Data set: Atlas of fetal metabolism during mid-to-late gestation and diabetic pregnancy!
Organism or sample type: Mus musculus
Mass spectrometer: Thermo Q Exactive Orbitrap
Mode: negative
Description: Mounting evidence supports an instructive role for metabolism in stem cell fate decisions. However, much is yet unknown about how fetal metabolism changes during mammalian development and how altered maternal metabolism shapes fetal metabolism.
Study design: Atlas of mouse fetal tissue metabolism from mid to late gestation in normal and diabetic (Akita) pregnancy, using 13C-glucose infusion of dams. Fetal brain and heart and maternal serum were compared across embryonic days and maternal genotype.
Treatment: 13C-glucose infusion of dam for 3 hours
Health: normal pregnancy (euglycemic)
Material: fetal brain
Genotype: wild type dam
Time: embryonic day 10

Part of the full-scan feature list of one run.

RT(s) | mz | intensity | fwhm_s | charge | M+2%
296 | 182.011 | 2.6e4 | 25 | - | -
296 | 70.028 | 2.5e4 | 22 | - | -
296 | 82.028 | 2.4e4 | 28 | - | -
296 | 84.043 | 2.4e4 | 16 | - | -
296 | 290.122 | 2.1e4 | 25 | - | -
296 | 366.101 | 2.0e4 | 19 | - | -
296 | 384.175 | 1.6e4 | 13 | - | -
296 | 132.028 | 1.6e4 | 28 | - | -
296 | 122.023 | 1.3e4 | 31 | - | -
296 | 145.060 | 1.2e4 | 31 | - | -
299 | 203.065 | 3.0e5 | 22 | 1 | -
299 | 189.038 | 2.4e5 | 19 | - | -
299 | 320.159 | 1.5e5 | 19 | 1 | -
299 | 225.062 | 1.2e5 | 19 | - | -
299 | 126.903 | 9.1e4 | 22 | - | -
299 | 106.942 | 5.2e4 | 78 | - | -
299 | 189.074 | 5.2e4 | 100 | - | -
299 | 171.039 | 4.4e4 | 19 | - | -
299 | 404.164 | 3.6e4 | 50 | - | -
299 | 176.000 | 3.4e4 | 22 | - | -
299 | 182.896 | 3.3e4 | 31 | - | -
299 | 209.022 | 3.0e4 | 25 | - | -
299 | 103.918 | 3.0e4 | 94 | - | -
299 | 134.026 | 2.5e4 | 12 | - | -
299 | 211.107 | 2.1e4 | 63 | - | -
299 | 256.092 | 1.9e4 | 41 | - | -
299 | 291.081 | 1.8e4 | 16 | - | -
299 | 185.055 | 1.8e4 | 34 | - | -
299 | 367.115 | 1.7e4 | 28 | - | -
299 | 210.042 | 1.3e4 | 19 | - | -
302 | 155.044 | 1.5e5 | 19 | - | -
302 | 182.055 | 9.3e4 | 16 | - | -
302 | 182.937 | 8.4e4 | 12 | - | -
302 | 337.042 | 7.4e4 | 31 | 1 | -
302 | 414.167 | 5.2e4 | 22 | - | -
302 | 134.080 | 4.8e4 | 34 | - | -
302 | 126.985 | 3.3e4 | 19 | - | -
302 | 206.075 | 3.0e4 | 19 | - | -
302 | 185.020 | 2.7e4 | 25 | - | -
302 | 229.106 | 2.1e4 | 34 | - | -
302 | 116.049 | 1.7e4 | 15 | - | -
302 | 144.109 | 1.6e4 | 75 | - | -
302 | 112.997 | 1.6e4 | 28 | - | -
305 | 433.119 | 1.1e5 | 16 | - | -
305 | 316.114 | 9.9e4 | 22 | - | -
305 | 425.106 | 7.2e4 | 22 | - | -
305 | 387.114 | 6.0e4 | 12 | - | -
305 | 437.166 | 5.5e4 | 18 | - | -
305 | 137.034 | 5.2e4 | 34 | - | -
305 | 254.013 | 5.0e4 | 16 | - | -
305 | 392.076 | 4.6e4 | 12 | - | -
305 | 368.070 | 4.0e4 | 19 | - | -
305 | 167.033 | 2.7e4 | 34 | - | -
305 | 180.031 | 2.6e4 | 22 | - | -
305 | 158.044 | 1.8e4 | 31 | - | -
308 | 259.128 | 2.1e5 | 34 | 1 | -
308 | 403.109 | 1.8e5 | 16 | - | -
308 | 344.072 | 1.7e5 | 16 | - | -
308 | 199.013 | 1.1e5 | 16 | - | -
308 | 199.073 | 8.0e4 | 28 | - | -
308 | 198.961 | 7.3e4 | 44 | - | -
308 | 516.157 | 7.2e4 | 18 | - | -
308 | 96.975 | 6.4e4 | 243 | - | -
308 | 389.082 | 6.1e4 | 15 | - | -
308 | 78.957 | 6.0e4 | 16 | - | -
308 | 161.007 | 5.6e4 | 34 | - | -
308 | 373.051 | 5.4e4 | 15 | - | -
308 | 355.088 | 5.3e4 | 12 | - | -
308 | 371.083 | 5.1e4 | 12 | - | -
308 | 298.961 | 4.6e4 | 16 | - | -
308 | 199.112 | 4.4e4 | 9 | - | -
308 | 399.114 | 4.2e4 | 18 | - | -
308 | 459.171 | 3.6e4 | 18 | - | -
308 | 182.996 | 2.5e4 | 22 | - | -
308 | 198.811 | 1.9e4 | 18 | - | -
308 | 242.041 | 1.8e4 | 28 | - | -
308 | 749.225 | 1.5e4 | 16 | - | -
308 | 297.241 | 1.5e4 | 53 | - | -
308 | 646.219 | 1.4e4 | 12 | - | -
311 | 303.009 | 1.6e5 | 40 | - | -
311 | 80.972 | 1.5e5 | 28 | - | -
311 | 293.112 | 1.4e5 | 31 | 1 | -
311 | 325.034 | 1.2e5 | 18 | - | -
311 | 102.018 | 9.3e4 | 37 | - | -
311 | 390.078 | 6.4e4 | 37 | - | -
311 | 136.038 | 4.7e4 | 31 | - | -
311 | 357.067 | 4.2e4 | 18 | - | -
311 | 738.184 | 4.2e4 | 12 | - | -
311 | 727.244 | 3.3e4 | 16 | - | -
311 | 537.085 | 3.1e4 | 16 | - | -
311 | 602.194 | 3.1e4 | 15 | - | -
311 | 224.036 | 3.0e4 | 37 | - | -
311 | 222.021 | 2.5e4 | 34 | - | -
311 | 422.140 | 2.3e4 | 31 | - | -
311 | 510.146 | 2.1e4 | 22 | - | -
311 | 493.155 | 2.0e4 | 18 | - | -
311 | 132.101 | 1.9e4 | 28 | - | -
311 | 230.984 | 1.8e4 | 103 | - | -
311 | 511.037 | 1.5e4 | 22 | - | -
314 | 199.045 | 2.3e5 | 31 | - | -
314 | 407.065 | 2.2e5 | 25 | 1 | -
314 | 199.023 | 1.5e5 | 28 | - | -
314 | 225.032 | 1.4e5 | 34 | - | -
314 | 477.056 | 1.0e5 | 22 | - | -
314 | 265.008 | 8.6e4 | 40 | - | -
314 | 399.107 | 7.5e4 | 25 | - | -
314 | 434.157 | 7.4e4 | 31 | 1 | -
314 | 406.069 | 7.1e4 | 25 | - | -
314 | 716.201 | 7.0e4 | 18 | - | -
314 | 399.164 | 6.7e4 | 22 | - | -
314 | 399.000 | 5.1e4 | 12 | - | -
314 | 425.076 | 5.0e4 | 18 | - | -
314 | 99.770 | 3.0e4 | 22 | - | -
314 | 102.062 | 2.8e4 | 136 | - | -
314 | 459.046 | 2.8e4 | 15 | - | -
314 | 121.049 | 2.6e4 | 25 | - | -
314 | 199.260 | 2.1e4 | 18 | - | -
314 | 297.012 | 1.8e4 | 31 | - | -
314 | 202.530 | 1.7e4 | 15 | - | -
317 | 191.045 | 1.4e5 | 19 | - | -
317 | 610.165 | 1.2e5 | 25 | 1 | -
317 | 190.987 | 1.0e5 | 35 | - | -
317 | 317.016 | 8.5e4 | 22 | - | -
317 | 203.029 | 7.0e4 | 25 | - | -
317 | 129.032 | 6.9e4 | 22 | - | -
317 | 643.087 | 6.9e4 | 25 | - | -
317 | 182.953 | 6.6e4 | 59 | - | -
317 | 503.052 | 6.6e4 | 25 | - | -
317 | 302.013 | 4.5e4 | 40 | - | -
317 | 821.147 | 4.1e4 | 15 | - | -
317 | 158.027 | 3.3e4 | 34 | - | -
317 | 191.036 | 3.2e4 | 38 | - | -
317 | 89.041 | 3.1e4 | 62 | - | -
317 | 607.109 | 3.0e4 | 15 | - | -
317 | 508.139 | 2.9e4 | 12 | - | -
317 | 429.047 | 2.9e4 | 28 | - | -
317 | 502.057 | 2.3e4 | 19 | - | -
317 | 391.145 | 2.2e4 | 15 | - | -
317 | 172.996 | 1.9e4 | 25 | - | -
317 | 385.116 | 1.9e4 | 28 | - | -
317 | 126.029 | 1.5e4 | 28 | - | -
317 | 151.038 | 1.4e4 | 28 | - | -
317 | 129.026 | 1.4e4 | 28 | - | -
317 | 251.163 | 1.2e4 | 50 | - | -
320 | 199.047 | 2.2e5 | 34 | - | -
320 | 399.048 | 2.2e5 | 25 | 1 | 10
320 | 199.050 | 8.8e4 | 31 | - | -
320 | 157.023 | 8.3e4 | 37 | - | -
320 | 236.991 | 4.4e4 | 44 | - | -
320 | 261.004 | 4.4e4 | 35 | - | -
320 | 437.036 | 4.1e4 | 31 | - | -
320 | 433.017 | 4.0e4 | 19 | - | -
320 | 93.016 | 3.7e4 | 139 | - | -
320 | 629.091 | 3.6e4 | 19 | - | -
320 | 599.123 | 3.3e4 | 12 | - | -
320 | 832.192 | 3.1e4 | 19 | - | -
320 | 315.000 | 3.1e4 | 22 | - | -
320 | 113.034 | 3.0e4 | 41 | - | -
320 | 105.054 | 3.0e4 | 145 | - | -
320 | 843.128 | 3.0e4 | 19 | - | -
320 | 184.950 | 2.5e4 | 56 | - | -
320 | 239.015 | 2.4e4 | 31 | - | -
320 | 236.172 | 1.8e4 | 113 | - | -
320 | 169.121 | 1.7e4 | 50 | - | -
320 | 143.010 | 1.5e4 | 44 | - | -
323 | 199.007 | 2.8e5 | 22 | - | -
323 | 99.007 | 2.1e5 | 38 | - | -
323 | 390.033 | 1.4e5 | 18 | - | -
323 | 413.043 | 1.0e5 | 22 | - | -
323 | 146.080 | 1.0e5 | 35 | - | -
323 | 129.001 | 8.6e4 | 15 | - | -
323 | 443.043 | 6.8e4 | 34 | - | -
323 | 199.059 | 5.7e4 | 37 | - | -
323 | 398.051 | 5.3e4 | 22 | - | -
323 | 402.104 | 4.6e4 | 31 | - | -
323 | 199.109 | 4.0e4 | 22 | - | -
323 | 381.028 | 3.9e4 | 25 | - | -
323 | 613.087 | 3.5e4 | 18 | - | -
323 | 637.077 | 2.7e4 | 19 | - | -
323 | 405.025 | 2.2e4 | 25 | - | -
323 | 254.993 | 2.0e4 | 31 | - | -
323 | 286.989 | 1.8e4 | 22 | - | -
323 | 240.141 | 1.7e4 | 66 | - | -
323 | 173.024 | 1.7e4 | 15 | - | -
323 | 155.069 | 1.2e4 | 18 | - | -
326 | 190.989 | 1.8e5 | 15 | - | -
326 | 199.069 | 1.7e5 | 22 | - | -
326 | 242.076 | 1.7e5 | 28 | 1 | -
326 | 191.009 | 1.4e5 | 35 | - | -
326 | 191.010 | 1.3e5 | 31 | - | -
326 | 182.934 | 9.3e4 | 31 | - | -
326 | 363.103 | 6.3e4 | 25 | - | -
326 | 191.006 | 5.6e4 | 47 | - | -
326 | 632.146 | 5.5e4 | 25 | - | -
326 | 213.000 | 4.8e4 | 31 | - | -
326 | 116.082 | 4.4e4 | 12 | - | -
326 | 217.014 | 4.2e4 | 31 | - | -
326 | 93.043 | 3.0e4 | 22 | - | -
326 | 409.072 | 2.5e4 | 22 | - | -
326 | 269.247 | 2.2e4 | 123 | - | -
326 | 362.075 | 2.1e4 | 13 | - | -
326 | 433.190 | 2.1e4 | 22 | - | -
326 | 246.959 | 1.9e4 | 123 | - | -
330 | 173.055 | 2.1e5 | 44 | 1 | -
330 | 116.056 | 9.0e4 | 13 | - | -
330 | 129.002 | 8.9e4 | 22 | - | -
330 | 191.025 | 8.6e4 | 41 | - | -
330 | 393.114 | 6.6e4 | 19 | - | -
330 | 388.078 | 6.2e4 | 31 | - | -
330 | 129.022 | 5.8e4 | 38 | - | -
330 | 380.986 | 5.2e4 | 34 | - | -
330 | 363.071 | 5.0e4 | 28 | - | -
330 | 261.010 | 4.8e4 | 41 | - | -
330 | 353.038 | 4.7e4 | 16 | - | -
330 | 116.073 | 4.3e4 | 25 | - | -
330 | 129.021 | 4.1e4 | 34 | - | -
330 | 373.099 | 3.9e4 | 31 | - | -
330 | 576.158 | 3.9e4 | 22 | - | -
330 | 191.032 | 3.1e4 | 31 | - | -
330 | 191.087 | 3.0e4 | 25 | - | -
330 | 326.981 | 2.4e4 | 22 | - | -
330 | 393.081 | 2.3e4 | 16 | - | -
330 | 304.999 | 1.8e4 | 34 | - | -
330 | 621.208 | 1.7e4 | 22 | - | -
330 | 221.116 | 1.3e4 | 18 | - | -
333 | 171.064 | 2.9e5 | 35 | 1 | -
333 | 191.047 | 1.3e5 | 25 | - | -
333 | 420.124 | 8.0e4 | 47 | - | -
333 | 182.954 | 7.2e4 | 44 | - | -
333 | 129.034 | 6.9e4 | 31 | - | -
333 | 190.995 | 3.4e4 | 25 | - | -
333 | 375.020 | 2.5e4 | 22 | - | -
333 | 127.038 | 2.3e4 | 97 | - | -
333 | 279.096 | 2.2e4 | 38 | - | -
333 | 129.006 | 1.6e4 | 22 | - | -
333 | 432.104 | 1.6e4 | 19 | - | -
333 | 114.956 | 1.6e4 | 72 | - | -
336 | 373.000 | 2.4e5 | 32 | 1 | -
336 | 433.119 | 2.3e5 | 22 | 1 | -
336 | 435.086 | 1.1e5 | 22 | - | -
336 | 115.002 | 8.9e4 | 44 | - | -
336 | 116.084 | 8.6e4 | 22 | - | -
336 | 412.106 | 6.4e4 | 32 | - | -
336 | 116.066 | 6.1e4 | 13 | - | -
336 | 190.947 | 4.6e4 | 13 | - | -
336 | 152.532 | 4.5e4 | 72 | - | -
336 | 450.977 | 3.2e4 | 34 | - | -
336 | 182.973 | 3.2e4 | 70 | - | -
336 | 116.075 | 3.0e4 | 16 | - | -
336 | 116.079 | 2.5e4 | 25 | - | -
336 | 128.978 | 2.3e4 | 25 | - | -
336 | 185.055 | 2.1e4 | 32 | - | -
336 | 94.989 | 1.9e4 | 129 | - | -
336 | 450.945 | 1.8e4 | 22 | - | -
336 | 129.028 | 1.8e4 | 25 | - | -
336 | 183.028 | 1.8e4 | 28 | - | -
336 | 86.031 | 1.5e4 | 25 | - | -
339 | 372.968 | 2.3e5 | 35 | 1 | -
339 | 425.102 | 1.8e5 | 22 | 1 | -
339 | 480.136 | 1.4e5 | 22 | 1 | -
339 | 239.565 | 1.3e5 | 25 | 2 | -
339 | 182.990 | 8.3e4 | 79 | - | -
339 | 116.057 | 8.0e4 | 13 | - | -
339 | 128.070 | 6.8e4 | 32 | - | -
339 | 116.065 | 6.5e4 | 22 | - | -
339 | 371.972 | 6.2e4 | 35 | - | -
339 | 150.040 | 6.2e4 | 25 | - | -
339 | 184.966 | 4.5e4 | 29 | - | -
339 | 364.982 | 3.6e4 | 35 | - | -
339 | 116.077 | 2.5e4 | 19 | - | -
339 | 148.061 | 2.4e4 | 19 | - | -
339 | 398.097 | 2.0e4 | 19 | - | -
339 | 166.955 | 2.0e4 | 25 | - | -
339 | 290.027 | 1.9e4 | 13 | - | -
339 | 116.052 | 1.7e4 | 13 | - | -
339 | 166.046 | 1.6e4 | 44 | - | -
339 | 397.062 | 1.6e4 | 16 | - | -
342 | 206.045 | 1.0e5 | 35 | - | -
342 | 122.965 | 5.6e4 | 29 | - | -
342 | 191.000 | 3.9e4 | 38 | - | -
342 | 152.033 | 3.3e4 | 60 | - | -
342 | 182.947 | 3.2e4 | 38 | - | -
342 | 265.042 | 3.1e4 | 32 | - | -
342 | 377.139 | 2.9e4 | 38 | - | -
342 | 125.034 | 2.0e4 | 32 | - | -
342 | 208.068 | 2.0e4 | 13 | - | -
342 | 188.937 | 1.9e4 | 13 | - | -
342 | 502.118 | 1.7e4 | 13 | - | -
342 | 298.911 | 1.7e4 | 13 | - | -
342 | 206.065 | 1.6e4 | 34 | - | -
346 | 233.076 | 2.5e5 | 29 | 1 | -
346 | 168.076 | 2.5e5 | 25 | 1 | -
346 | 143.044 | 1.2e5 | 29 | - | -
346 | 784.144 | 9.3e4 | 25 | 1 | -
346 | 250.035 | 8.9e4 | 35 | - | -
346 | 151.024 | 6.5e4 | 32 | - | -
346 | 171.075 | 4.9e4 | 41 | - | -
346 | 391.568 | 3.8e4 | 25 | - | -
346 | 302.133 | 3.0e4 | 35 | - | -
346 | 182.929 | 2.6e4 | 57 | - | -
346 | 215.045 | 2.3e4 | 16 | - | -
346 | 236.003 | 2.1e4 | 29 | - | -
346 | 313.002 | 2.1e4 | 22 | - | -
346 | 272.017 | 2.1e4 | 16 | - | -
346 | 134.971 | 1.9e4 | 16 | - | -
346 | 166.060 | 1.9e4 | 47 | - | -
346 | 140.976 | 1.7e4 | 16 | - | -
346 | 306.056 | 1.5e4 | 13 | - | -
346 | 223.026 | 1.4e4 | 19 | - | -
346 | 345.020 | 1.4e4 | 19 | - | -
346 | 138.985 | 1.4e4 | 16 | - | -
349 | 149.043 | 2.7e5 | 29 | - | -
349 | 105.017 | 2.2e5 | 26 | - | -
349 | 293.995 | 1.7e5 | 41 | - | -
349 | 218.028 | 1.3e5 | 29 | - | -
349 | 254.013 | 1.3e5 | 32 | - | -
349 | 296.071 | 1.2e5 | 22 | - | -
349 | 165.075 | 8.3e4 | 29 | - | -
349 | 192.086 | 2.3e4 | 22 | - | -
349 | 217.106 | 2.2e4 | 56 | - | -
349 | 387.078 | 1.9e4 | 16 | - | -
349 | 455.094 | 1.7e4 | 19 | - | -
352 | 172.956 | 2.0e5 | 35 | - | -
352 | 114.041 | 1.4e5 | 28 | - | -
352 | 189.002 | 1.2e5 | 29 | - | -
352 | 122.974 | 9.9e4 | 72 | - | -
352 | 420.141 | 6.9e4 | 35 | 1 | -
352 | 140.984 | 6.3e4 | 35 | - | -
352 | 127.997 | 6.3e4 | 29 | - | -
352 | 283.076 | 3.9e4 | 29 | - | -
352 | 402.090 | 3.9e4 | 16 | - | -
352 | 390.979 | 3.4e4 | 47 | - | -
352 | 276.929 | 3.1e4 | 22 | - | -
352 | 352.061 | 2.4e4 | 16 | - | -
352 | 238.029 | 2.4e4 | 12 | - | -
352 | 342.040 | 2.3e4 | 13 | - | -
352 | 254.068 | 2.2e4 | 25 | - | -
352 | 269.053 | 2.1e4 | 16 | - | -
352 | 292.045 | 2.0e4 | 19 | - | -
352 | 196.027 | 1.8e4 | 12 | - | -
352 | 342.131 | 1.8e4 | 35 | - | -
352 | 228.991 | 1.6e4 | 13 | - | -
355 | 170.995 | 2.1e5 | 32 | - | -
355 | 187.107 | 1.8e5 | 25 | - | -
355 | 132.028 | 1.7e5 | 38 | - | -
355 | 300.037 | 1.2e5 | 29 | - | -
355 | 179.033 | 1.0e5 | 29 | - | -
355 | 212.021 | 1.0e5 | 22 | - | -
355 | 128.008 | 9.9e4 | 28 | - | -
355 | 115.002 | 9.3e4 | 19 | - | -
355 | 413.133 | 7.6e4 | 22 | - | -
355 | 254.032 | 6.2e4 | 22 | - | -
355 | 215.090 | 5.7e4 | 32 | - | -
355 | 145.060 | 5.3e4 | 25 | - | -
355 | 222.042 | 5.2e4 | 22 | - | -
355 | 414.149 | 4.9e4 | 16 | - | -
355 | 180.058 | 4.7e4 | 19 | - | -
355 | 317.109 | 4.1e4 | 19 | - | -
355 | 272.059 | 4.1e4 | 19 | - | -
355 | 180.039 | 4.0e4 | 22 | - | -
355 | 215.054 | 3.5e4 | 104 | - | -
355 | 116.926 | 3.4e4 | 76 | - | -
355 | 172.044 | 3.3e4 | 29 | - | -
355 | 154.945 | 3.3e4 | 35 | - | -
355 | 225.053 | 3.2e4 | 25 | - | -
355 | 205.081 | 3.1e4 | 25 | - | -
355 | 305.009 | 3.0e4 | 16 | - | -
355 | 339.091 | 2.6e4 | 13 | - | -
355 | 336.896 | 2.6e4 | 25 | - | -
355 | 201.086 | 2.2e4 | 29 | - | -
355 | 227.090 | 2.1e4 | 66 | - | -
355 | 158.080 | 1.9e4 | 54 | - | -
355 | 308.010 | 1.8e4 | 13 | - | -
355 | 185.042 | 1.7e4 | 57 | - | -
355 | 152.019 | 1.6e4 | 16 | - | -
355 | 142.012 | 1.4e4 | 16 | - | -
358 | 354.029 | 2.6e5 | 19 | 1 | -
358 | 131.044 | 1.7e5 | 22 | - | -
358 | 88.038 | 1.4e5 | 29 | - | -
358 | 242.039 | 8.3e4 | 22 | - | -
358 | 405.101 | 7.5e4 | 16 | - | -
358 | 594.206 | 6.5e4 | 16 | - | -
358 | 361.138 | 5.2e4 | 13 | - | -
358 | 180.092 | 4.9e4 | 16 | - | -
358 | 218.020 | 4.6e4 | 19 | - | -
358 | 182.995 | 4.4e4 | 32 | - | -
358 | 372.091 | 4.2e4 | 16 | - | -
358 | 235.952 | 4.2e4 | 19 | - | -
358 | 137.985 | 3.8e4 | 51 | - | -
358 | 115.051 | 3.8e4 | 25 | - | -
358 | 180.073 | 3.7e4 | 16 | - | -
358 | 312.118 | 3.7e4 | 13 | - | -
358 | 358.105 | 3.7e4 | 25 | - | -
358 | 154.046 | 3.5e4 | 25 | - | -
358 | 163.038 | 3.5e4 | 25 | - | -
358 | 258.919 | 3.0e4 | 41 | - | -
358 | 351.070 | 2.7e4 | 35 | - | -
358 | 174.075 | 2.5e4 | 48 | - | -
358 | 406.899 | 2.5e4 | 22 | - | -
358 | 215.102 | 2.3e4 | 19 | - | -
